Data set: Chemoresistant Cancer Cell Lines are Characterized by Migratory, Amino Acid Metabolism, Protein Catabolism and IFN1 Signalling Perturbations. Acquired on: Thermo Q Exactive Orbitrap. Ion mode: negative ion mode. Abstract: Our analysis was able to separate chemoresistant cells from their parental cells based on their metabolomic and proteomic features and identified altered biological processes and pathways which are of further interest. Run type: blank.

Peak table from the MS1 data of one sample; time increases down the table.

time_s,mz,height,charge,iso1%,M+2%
46,234.737,3.4e5,-,-,-
46,322.759,2.7e5,-,-,-
46,132.851,2.1e5,-,-,-
47,232.725,3.1e5,-,-,-
47,185.105,2.3e5,-,-,-
47,412.592,1.9e5,-,-,-
48,232.744,3.5e5,-,-,-
48,134.854,3.2e5,-,-,-
48,183.139,2.1e5,-,-,-
48,408.631,2.0e5,-,-,-
48,309.172,1.9e5,-,-,-
48,235.170,1.8e5,-,-,-
48,115.040,1.7e5,-,-,-
49,672.457,2.9e5,-,-,-
49,220.790,2.2e5,-,-,-
49,298.190,2.0e5,-,-,-
49,119.951,1.8e5,-,-,-
50,212.845,2.5e5,-,-,-
50,116.929,2.1e5,-,-,-
50,294.730,1.9e5,-,-,-
50,487.304,1.8e5,-,-,-
50,154.087,1.7e5,-,-,-
51,226.799,2.3e5,-,-,-
51,365.731,2.1e5,-,-,-
51,292.801,1.9e5,-,-,-
51,473.310,1.8e5,-,-,-
51,139.917,1.9e5,-,-,-
51,269.248,1.6e5,-,-,-
51,189.837,1.3e5,-,-,-
52,483.627,1.8e5,-,-,-
52,281.248,1.7e5,-,-,-
52,101.060,1.6e5,-,-,-
53,167.057,2.3e5,-,-,-
53,674.455,2.1e5,-,-,-
54,123.897,2.1e5,-,-,-
55,202.899,2.5e5,-,-,-
55,388.696,2.2e5,-,-,-
56,250.036,2.8e5,-,-,-
56,212.824,2.3e5,-,-,-
57,301.732,2.3e5,-,-,-
57,408.692,1.7e5,-,-,-
57,139.897,1.4e5,-,-,-
58,132.878,2.6e5,-,-,-
58,624.357,2.2e5,-,-,-
58,503.557,2.2e5,-,-,-
58,119.951,2.0e5,-,-,-
58,184.968,1.9e5,-,-,-
58,168.050,1.7e5,-,-,-
59,183.139,2.1e5,-,-,-
60,212.845,2.3e5,-,-,-
60,166.957,1.5e5,-,-,-
61,481.628,1.9e5,-,-,-
62,256.800,1.6e5,-,-,-
63,318.689,3.1e5,-,-,-
64,134.854,2.8e5,-,-,-
64,232.801,2.7e5,-,-,-
64,483.594,2.5e5,-,-,-
64,481.596,1.9e5,-,-,-
64,412.593,1.9e5,-,-,-
65,232.783,4.5e5,-,-,-
65,416.622,2.2e5,-,-,-
66,232.795,3.5e5,-,-,-
66,232.744,3.1e5,-,-,-
66,258.798,2.8e5,-,-,-
66,212.824,2.3e5,-,-,-
67,96.938,1.8e5,-,-,-
68,232.808,4.0e5,-,-,-
68,234.785,3.8e5,-,-,-
68,234.722,3.3e5,-,-,-
68,234.806,3.2e5,-,-,-
68,230.789,2.8e5,-,-,-
68,503.557,2.7e5,-,-,-
68,132.851,2.1e5,-,-,-
68,230.728,2.1e5,-,-,-
68,309.172,2.0e5,-,-,-
69,281.248,2.2e5,-,-,-
69,294.798,2.1e5,-,-,-
70,139.917,1.7e5,-,-,-
71,215.836,3.0e5,-,-,-
71,310.714,2.3e5,-,-,-
71,134.848,2.1e5,-,-,-
71,212.826,1.4e5,-,-,-
71,406.661,2.7e5,-,-,-
71,294.179,1.9e5,-,-,-
71,114.056,1.8e5,-,-,-
71,205.800,1.6e5,-,-,-
72,221.862,2.7e5,-,-,-
72,321.757,1.7e5,-,-,-
73,167.057,2.3e5,-,-,-
73,101.061,1.8e5,-,-,-
73,187.839,1.5e5,-,-,-
73,413.690,1.4e5,-,-,-
74,317.762,1.8e5,-,-,-
75,650.495,3.9e5,-,-,-
75,234.729,1.8e5,-,-,-
76,232.824,3.0e5,-,-,-
76,232.732,2.8e5,-,-,-
76,381.203,2.0e5,-,-,-
77,410.594,1.5e5,-,-,-
78,143.919,2.2e5,-,-,-
78,479.659,2.2e5,-,-,-
78,332.680,2.1e5,-,-,-
79,123.897,2.7e5,-,-,-
79,212.845,2.6e5,-,-,-
79,332.638,2.5e5,-,-,-
79,92.067,1.8e5,-,-,-
80,232.802,3.3e5,-,-,-
80,87.009,1.4e5,-,-,-
80,145.055,1.1e5,-,-,-
81,183.139,2.2e5,-,-,-
81,139.897,2.1e5,-,-,-
81,189.837,1.6e5,-,-,-
81,136.855,1.3e5,-,-,-
81,219.863,2.7e5,-,-,-
81,139.917,2.4e5,-,-,-
82,117.019,3.0e5,-,-,-
82,188.939,2.7e5,-,-,-
82,208.833,1.7e5,-,-,-
83,365.731,3.1e5,-,-,-
83,235.170,2.2e5,-,-,-
83,122.967,2.1e5,-,-,-
85,294.798,2.9e5,-,-,-
85,503.557,2.8e5,-,-,-
85,230.789,2.8e5,-,-,-
85,408.631,2.3e5,-,-,-
85,212.824,2.0e5,-,-,-
85,212.826,1.5e5,-,-,-
86,189.837,2.0e5,-,-,-
86,121.029,1.6e5,-,-,-
87,473.310,2.4e5,-,-,-
88,296.780,2.8e5,-,-,-
88,130.931,2.7e5,-,-,-
88,114.932,2.5e5,-,-,-
88,281.248,2.4e5,-,-,-
88,116.928,2.0e5,-,-,-
88,221.862,1.9e5,-,-,-
88,163.882,1.6e5,-,-,-
89,499.561,2.4e5,-,-,-
89,498.587,2.4e5,-,-,-
89,493.596,2.0e5,-,-,-
89,477.627,1.9e5,-,-,-
89,327.689,1.7e5,-,-,-
90,256.800,2.1e5,-,-,-
91,206.046,2.5e5,-,-,-
91,290.012,2.1e5,-,-,-
91,376.729,2.1e5,-,-,-
91,101.060,1.7e5,-,-,-
92,292.784,2.7e5,-,-,-
92,322.759,2.6e5,-,-,-
92,216.860,2.5e5,-,-,-
92,167.057,2.3e5,-,-,-
93,121.931,2.1e5,-,-,-
93,225.149,1.8e5,-,-,-
93,656.489,1.5e5,-,-,-
95,634.346,2.3e5,-,-,-
95,123.898,2.2e5,-,-,-
96,232.744,2.7e5,-,-,-
96,184.968,2.1e5,-,-,-
96,92.067,2.0e5,-,-,-
97,624.356,2.0e5,-,-,-
97,143.919,1.7e5,-,-,-
98,232.802,3.2e5,-,-,-
98,235.170,2.5e5,-,-,-
98,115.040,2.3e5,-,-,-
99,213.838,2.1e5,-,-,-
100,485.591,2.4e5,-,-,-
100,334.636,2.0e5,-,-,-
100,220.790,1.9e5,-,-,-
101,321.757,2.6e5,-,-,-
101,409.654,2.6e5,-,-,-
101,232.732,2.6e5,-,-,-
101,498.587,2.4e5,-,-,-
101,499.561,2.1e5,-,-,-
102,202.899,2.3e5,-,-,-
103,218.858,1.7e5,-,-,-
103,121.029,1.5e5,-,-,-
104,132.878,2.3e5,-,-,-
104,453.334,2.1e5,-,-,-
104,173.045,1.3e5,-,-,-
105,269.248,1.5e5,-,-,-
106,167.057,2.5e5,-,-,-
107,388.695,3.2e5,-,-,-
107,317.729,2.2e5,-,-,-
107,406.660,2.1e5,-,-,-
107,216.859,1.6e5,-,-,-
109,116.928,1.9e5,-,-,-
109,166.957,1.4e5,-,-,-
110,320.720,2.5e5,-,-,-
110,250.036,2.3e5,-,-,-
110,501.558,3.2e5,-,-,-
110,294.730,2.5e5,-,-,-
110,408.631,2.3e5,-,-,-
110,473.309,2.0e5,-,-,-
110,174.985,1.3e5,-,-,-
111,388.728,2.8e5,-,-,-
111,232.732,2.3e5,-,-,-
111,408.691,2.1e5,-,-,-
111,394.720,1.6e5,-,-,-
112,569.554,1.7e5,-,-,-
112,183.138,1.7e5,-,-,-
113,232.744,3.7e5,-,-,-
113,381.202,3.7e5,-,-,-
113,294.799,3.4e5,-,-,-
114,221.862,2.3e5,-,-,-
114,124.905,1.7e5,-,-,-
114,134.883,1.6e5,-,-,-
115,503.557,2.9e5,-,-,-
115,185.105,2.8e5,-,-,-
115,412.591,2.1e5,-,-,-
115,114.056,1.9e5,-,-,-
116,219.863,2.3e5,-,-,-
116,138.926,1.7e5,-,-,-
117,226.799,2.2e5,-,-,-
117,187.839,2.0e5,-,-,-
118,321.757,2.6e5,-,-,-
118,180.864,2.5e5,-,-,-
118,168.050,2.4e5,-,-,-
118,473.310,1.9e5,-,-,-
119,119.951,2.1e5,-,-,-
119,438.548,2.0e5,-,-,-
119,121.029,1.9e5,-,-,-
120,309.172,1.8e5,-,-,-
120,206.046,1.8e5,-,-,-
120,481.596,2.1e5,-,-,-
120,400.668,1.7e5,-,-,-
121,479.658,2.2e5,-,-,-
122,212.824,2.4e5,-,-,-
122,212.826,1.6e5,-,-,-
122,485.590,1.5e5,-,-,-
123,412.592,2.1e5,-,-,-
123,117.019,1.9e5,-,-,-
124,256.800,1.9e5,-,-,-
125,222.804,2.7e5,-,-,-
125,124.905,2.0e5,-,-,-
126,318.689,2.5e5,-,-,-
126,310.714,2.3e5,-,-,-
126,114.056,2.2e5,-,-,-
126,105.932,1.8e5,-,-,-
127,294.179,1.9e5,-,-,-
128,281.248,2.3e5,-,-,-
128,298.189,2.2e5,-,-,-
129,232.808,2.7e5,-,-,-
129,332.639,2.5e5,-,-,-
129,483.594,2.2e5,-,-,-
129,166.957,2.2e5,-,-,-
129,134.885,1.6e5,-,-,-
130,290.012,2.0e5,-,-,-
130,134.876,2.7e5,-,-,-
130,230.789,2.6e5,-,-,-
130,205.852,2.5e5,-,-,-
130,481.595,2.3e5,-,-,-
130,177.092,2.3e5,-,-,-
130,220.790,2.2e5,-,-,-
130,376.729,2.0e5,-,-,-
132,122.967,1.6e5,-,-,-
133,624.356,2.6e5,-,-,-
133,186.905,2.1e5,-,-,-
133,414.589,2.1e5,-,-,-
134,294.730,3.3e5,-,-,-
134,498.588,2.9e5,-,-,-
134,741.500,2.5e5,-,-,-
134,317.729,2.0e5,-,-,-
134,309.172,1.6e5,-,-,-
135,332.680,2.6e5,-,-,-
135,219.863,1.6e5,-,-,-
136,119.951,2.4e5,-,-,-
136,116.928,2.1e5,-,-,-
136,317.762,1.9e5,-,-,-
137,232.744,2.4e5,-,-,-
137,290.013,2.3e5,-,-,-
138,232.739,5.0e5,-,-,-
138,670.458,2.8e5,-,-,-
138,321.757,2.0e5,-,-,-
139,206.047,1.6e5,-,-,-
139,134.847,1.6e5,-,-,-
140,215.836,2.4e5,-,-,-
140,132.852,1.5e5,-,-,-
140,233.827,1.1e5,-,-,-
141,232.802,3.1e5,-,-,-
141,234.800,2.3e5,-,-,-
141,294.179,2.2e5,-,-,-
141,131.090,2.1e5,-,-,-
141,114.056,1.9e5,-,-,-
141,115.040,1.4e5,-,-,-
142,234.774,2.9e5,-,-,-
142,296.728,1.4e5,-,-,-
143,258.798,2.8e5,-,-,-
143,123.897,2.6e5,-,-,-
143,406.661,2.3e5,-,-,-
143,365.731,1.7e5,-,-,-
144,213.838,2.4e5,-,-,-
145,205.852,2.7e5,-,-,-
145,477.628,2.0e5,-,-,-
145,410.594,1.8e5,-,-,-
145,136.855,1.4e5,-,-,-
146,220.790,2.2e5,-,-,-
146,225.149,1.9e5,-,-,-
147,739.431,2.0e5,-,-,-
147,372.733,1.8e5,-,-,-
148,292.784,2.8e5,-,-,-
148,163.882,1.9e5,-,-,-
148,121.029,1.7e5,-,-,-
149,322.759,2.8e5,-,-,-
149,114.932,2.0e5,-,-,-
149,298.190,2.0e5,-,-,-
149,173.045,1.5e5,-,-,-
150,187.839,1.6e5,-,-,-
150,412.593,2.0e5,-,-,-
150,166.957,1.9e5,-,-,-
150,408.631,1.7e5,-,-,-
150,121.931,1.4e5,-,-,-
151,221.862,2.5e5,-,-,-
151,479.660,2.1e5,-,-,-
152,169.098,3.9e5,-,-,-
152,171.139,2.5e5,-,-,-
152,168.050,2.1e5,-,-,-
152,307.726,2.1e5,-,-,-
152,131.090,2.0e5,-,-,-
153,123.898,2.2e5,-,-,-
154,219.863,2.6e5,-,-,-
154,309.173,1.8e5,-,-,-
155,216.860,2.3e5,-,-,-
155,189.837,1.7e5,-,-,-
155,296.728,1.5e5,-,-,-
156,294.799,3.0e5,-,-,-
157,232.739,4.3e5,-,-,-
157,365.731,2.4e5,-,-,-
157,483.627,2.0e5,-,-,-
157,220.790,1.7e5,-,-,-
158,250.036,2.2e5,-,-,-
158,317.729,1.6e5,-,-,-
160,321.757,2.1e5,-,-,-
160,234.806,1.5e5,-,-,-
160,121.931,1.5e5,-,-,-
160,154.087,2.2e5,-,-,-
161,232.725,2.9e5,-,-,-
161,188.939,1.8e5,-,-,-
162,139.917,3.0e5,-,-,-
162,168.050,2.2e5,-,-,-
162,332.680,2.2e5,-,-,-
162,235.170,2.2e5,-,-,-
162,114.932,2.1e5,-,-,-
164,132.863,4.4e5,-,-,-
165,185.105,2.6e5,-,-,-
165,177.092,2.1e5,-,-,-
165,96.939,1.9e5,-,-,-
166,294.730,2.3e5,-,-,-
167,218.858,2.3e5,-,-,-
167,114.056,2.1e5,-,-,-
168,241.816,1.8e5,-,-,-
168,481.628,1.6e5,-,-,-
169,131.090,2.6e5,-,-,-
169,200.173,1.3e5,-,-,-
170,232.732,2.1e5,-,-,-
170,650.495,3.7e5,-,-,-
170,577.530,2.4e5,-,-,-
170,498.587,2.3e5,-,-,-
170,309.173,1.8e5,-,-,-
170,741.426,1.7e5,-,-,-
171,117.019,2.5e5,-,-,-
171,203.854,2.2e5,-,-,-
171,493.597,2.1e5,-,-,-
171,234.800,2.1e5,-,-,-
171,206.046,2.0e5,-,-,-
171,499.561,1.9e5,-,-,-
172,634.344,2.9e5,-,-,-
172,670.459,2.9e5,-,-,-
172,477.627,2.8e5,-,-,-
172,207.865,2.0e5,-,-,-
172,212.826,1.4e5,-,-,-
173,232.739,3.9e5,-,-,-
173,232.802,3.1e5,-,-,-
173,215.836,3.1e5,-,-,-
173,480.622,2.9e5,-,-,-
173,124.905,2.1e5,-,-,-
173,327.689,2.1e5,-,-,-
173,674.455,1.9e5,-,-,-
173,483.626,1.8e5,-,-,-
173,87.009,1.5e5,-,-,-
173,115.076,1.2e5,-,-,-
174,365.730,2.8e5,-,-,-
174,205.852,2.3e5,-,-,-
174,114.056,1.7e5,-,-,-
175,483.594,2.3e5,-,-,-
177,656.489,2.5e5,-,-,-
177,501.559,2.3e5,-,-,-
177,288.156,1.5e5,-,-,-
178,394.720,1.2e5,-,-,-
179,394.695,6.1e5,-,-,-
179,624.357,2.6e5,-,-,-
179,188.939,2.5e5,-,-,-
179,241.816,2.1e5,-,-,-
180,668.459,2.2e5,-,-,-
180,114.932,2.2e5,-,-,-
180,138.926,2.1e5,-,-,-
180,481.594,2.1e5,-,-,-
180,292.800,1.7e5,-,-,-
180,166.957,1.7e5,-,-,-
181,117.019,1.7e5,-,-,-
181,317.729,1.7e5,-,-,-
